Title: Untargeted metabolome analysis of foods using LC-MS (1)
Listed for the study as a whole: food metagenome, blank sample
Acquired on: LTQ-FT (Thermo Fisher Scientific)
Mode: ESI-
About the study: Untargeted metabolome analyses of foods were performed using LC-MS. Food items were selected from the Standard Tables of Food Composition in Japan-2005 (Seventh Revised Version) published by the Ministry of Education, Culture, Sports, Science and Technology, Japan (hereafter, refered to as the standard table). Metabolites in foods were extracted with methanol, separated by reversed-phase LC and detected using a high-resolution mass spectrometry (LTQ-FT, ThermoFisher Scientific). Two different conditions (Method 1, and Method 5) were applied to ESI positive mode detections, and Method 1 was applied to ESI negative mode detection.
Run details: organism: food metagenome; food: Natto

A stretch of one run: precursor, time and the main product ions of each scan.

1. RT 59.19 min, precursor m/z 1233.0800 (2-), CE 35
926.4452	97
967.4181	105
968.5033	202
1025.5332	99
1026.4990	192
1043.4001	69
1044.5105	224
1052.5173	100
1172.6064	275
1189.6426	552
1190.5468	1000
1191.6450	148
1273.6147	95
1274.5901	143

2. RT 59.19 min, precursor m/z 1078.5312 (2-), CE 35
700.6106	17
871.4069	18
991.5586	16
999.2501	27
1026.4286	13
1035.5349	15
1043.4921	13
1049.1252	16
1055.4298	20
1058.1564	18
1061.4546	59
1904.9734	16
1946.7924	1000
1991.3792	25

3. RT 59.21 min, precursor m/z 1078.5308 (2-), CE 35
478.4082	15
669.3218	13
700.4690	27
1015.0016	12
1035.4202	49
1047.1631	15
1055.1133	18
1060.6482	13
1061.6284	46
1911.3596	32
1927.5236	12
1935.8313	12
1951.4154	12
1996.9592	1000

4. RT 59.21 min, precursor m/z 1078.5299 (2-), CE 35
788.6366	309
1014.2756	342
1016.8154	417
1048.4597	741
1057.4409	661
1060.5950	490
1866.7181	379
1911.9222	785
1921.8119	344
1942.6483	584
1945.3922	373
1958.2958	958
1973.7288	306
1991.8180	1000

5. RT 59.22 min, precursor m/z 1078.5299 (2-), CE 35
629.1834	294
664.4786	422
687.4775	542
845.0129	328
917.6021	298
1005.5769	440
1035.6464	922
1039.9871	358
1043.4720	411
1049.3320	424
1061.6355	1000
1245.4685	318
1958.7498	386
1979.3104	385

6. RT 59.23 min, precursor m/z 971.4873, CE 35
539.3754	110
748.5181	60
809.4550	546
810.5248	1000
842.6550	106
843.6401	77
851.4460	95
852.6059	268
910.4843	80
928.6828	72
936.8818	67
941.4057	198
942.4897	321
954.4868	246

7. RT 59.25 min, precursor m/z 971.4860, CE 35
539.5850	96
540.4764	63
612.4023	74
809.4906	491
810.5763	1000
843.5051	60
851.4604	86
852.5536	210
910.7248	135
927.7995	49
941.5696	183
942.5389	316
953.5068	140
954.4942	270

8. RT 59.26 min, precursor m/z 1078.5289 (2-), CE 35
700.4953	168
941.4135	132
942.3960	179
978.1172	174
980.8528	117
1035.4547	553
1040.2253	369
1049.4717	421
1058.9275	136
1061.6084	441
1231.7131	172
1936.9875	216
1949.5961	1000
1987.4374	259

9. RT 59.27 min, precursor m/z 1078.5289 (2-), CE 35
604.2104	172
682.6272	162
700.4854	173
851.5753	114
1035.5732	352
1036.5457	103
1049.8029	189
1056.4517	152
1061.5728	287
1062.3958	1000
1128.8890	106
1957.1566	276
1982.6868	163
1995.7523	180

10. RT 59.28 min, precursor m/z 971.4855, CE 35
539.2912	126
540.2966	117
611.4341	117
629.5568	69
809.4801	717
810.5266	1000
842.7831	70
843.7714	69
909.5377	136
910.6017	137
941.4980	348
942.4702	522
953.4503	173
954.5269	279

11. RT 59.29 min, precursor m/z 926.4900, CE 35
451.4240	151
471.4914	376
472.4984	166
539.4727	305
540.5709	139
611.3797	119
629.4290	749
630.4492	343
717.3970	267
779.3829	135
863.4892	310
864.5212	209
907.4576	1000
908.5091	599

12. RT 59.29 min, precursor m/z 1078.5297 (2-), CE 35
403.2404	386
506.6013	375
604.6455	383
648.3013	393
777.7055	430
839.8947	590
933.5948	313
1017.2817	401
1035.9852	941
1043.0743	471
1061.5133	862
1062.4319	1000
1535.8442	365
1988.9495	372

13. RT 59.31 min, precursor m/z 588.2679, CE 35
455.2617	23
552.3674	65
570.2876	1000

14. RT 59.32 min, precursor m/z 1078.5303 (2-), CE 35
852.5494	13
1036.6844	10
1038.1104	11
1048.9216	12
1049.7936	18
1050.5438	10
1061.9485	12
1962.5978	64
1972.4786	1000
1984.5365	11

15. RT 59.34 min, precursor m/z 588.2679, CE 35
455.3748	18
552.2869	58
570.2913	1000

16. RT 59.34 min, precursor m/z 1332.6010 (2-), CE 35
673.9502	29
1144.2230	35
1145.4153	35
1189.6182	39
1231.6490	1000
1273.5389	48
1280.8055	55
1314.1345	75
1315.5063	37
1391.7336	49
1433.5614	769
1951.6062	38
1985.2561	32
1993.0800	37

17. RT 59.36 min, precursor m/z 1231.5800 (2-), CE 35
863.5396	73
871.5376	43
881.3562	86
925.6262	71
967.5428	265
1009.4293	104
1025.5818	299
1043.5753	271
1051.5391	151
1061.6359	50
1085.5220	44
1129.6287	48
1171.6334	336
1189.5179	1000

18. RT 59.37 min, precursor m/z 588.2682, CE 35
455.2736	21
552.3817	57
570.2991	1000

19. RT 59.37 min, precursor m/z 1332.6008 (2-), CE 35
1049.4562	10
1127.4587	17
1147.5872	11
1169.3789	14
1189.6633	31
1231.0050	82
1231.6145	1000
1314.4441	29
1391.4901	88
1433.6044	817
1475.6227	51
1978.3287	13

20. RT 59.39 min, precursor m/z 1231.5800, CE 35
763.4193	47
863.5840	51
871.5248	56
881.5228	88
925.5051	80
967.4279	269
1009.4360	94
1025.5128	246
1043.4656	255
1051.5914	122
1061.5383	66
1085.4758	61
1171.5116	334
1189.6086	1000

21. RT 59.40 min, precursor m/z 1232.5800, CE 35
923.4740	88
925.5640	79
967.4657	271
968.4336	130
1009.4948	90
1025.5233	229
1026.6179	78
1043.5022	276
1044.5139	123
1051.5464	80
1171.4805	321
1172.6805	193
1189.5448	1000
1190.5162	602

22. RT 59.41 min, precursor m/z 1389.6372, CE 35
923.5363	223
967.4678	241
995.6405	348
997.4774	153
1009.3069	134
1093.6001	279
1123.5222	362
1141.5339	1000
1159.5376	653
1183.5759	520
1201.4968	592
1243.4353	318
1347.5649	446
1371.3976	797

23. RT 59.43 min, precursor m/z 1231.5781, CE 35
719.4404	51
881.4943	110
923.4961	77
925.5214	70
967.5183	229
1009.4323	99
1025.5308	271
1043.6024	256
1051.6086	79
1061.6401	73
1129.6279	60
1147.5518	57
1171.5339	395
1189.4996	1000

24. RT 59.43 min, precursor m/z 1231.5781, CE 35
881.4749	82
925.4489	93
967.4668	314
968.4956	117
1009.4862	95
1025.5389	214
1026.4935	116
1043.4746	297
1044.6080	130
1051.4597	112
1171.4877	324
1172.4650	231
1189.5432	1000
1190.5198	540

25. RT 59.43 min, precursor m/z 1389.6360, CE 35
923.5588	159
967.4164	239
979.5873	136
995.5621	257
1093.5439	284
1123.6240	349
1141.5338	1000
1159.5518	619
1183.4543	323
1201.4773	557
1243.5790	242
1329.5649	157
1347.5680	515
1371.5176	788

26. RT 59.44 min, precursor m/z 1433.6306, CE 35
815.3472	193
875.3994	610
917.3875	354
1073.3574	245
1167.5735	304
1185.5840	478
1203.4492	298
1227.4556	521
1245.4937	840
1271.5161	177
1287.4689	465
1373.5303	456
1391.5306	1000
1415.5946	521

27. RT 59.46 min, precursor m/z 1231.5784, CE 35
923.4877	59
925.4266	71
967.4631	159
968.5342	92
1009.3433	101
1025.4739	237
1026.4720	92
1043.5139	230
1044.5603	109
1051.5293	109
1171.5017	334
1172.5576	140
1189.5519	1000
1190.4840	443

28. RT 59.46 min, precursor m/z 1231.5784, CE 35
967.5802	96
968.4789	328
969.4288	101
1010.6100	103
1026.4658	241
1027.6455	122
1043.8062	104
1044.5782	283
1052.5558	95
1172.5447	422
1173.6451	180
1190.0292	374
1190.6311	1000
1191.6099	587

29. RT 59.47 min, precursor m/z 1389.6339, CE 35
923.4077	149
967.4677	201
995.5626	223
1009.5056	149
1093.5334	263
1123.5156	421
1141.5261	1000
1159.5830	616
1183.4268	569
1201.4657	562
1243.4482	289
1329.7502	147
1347.5314	456
1371.4331	672

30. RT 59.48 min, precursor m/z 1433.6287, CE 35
815.3482	197
875.3586	542
917.3033	237
1031.2949	141
1073.4797	181
1167.4902	226
1185.5823	374
1227.5126	273
1245.5944	612
1269.4998	134
1287.5829	430
1373.5674	398
1391.4509	1000
1415.3083	463
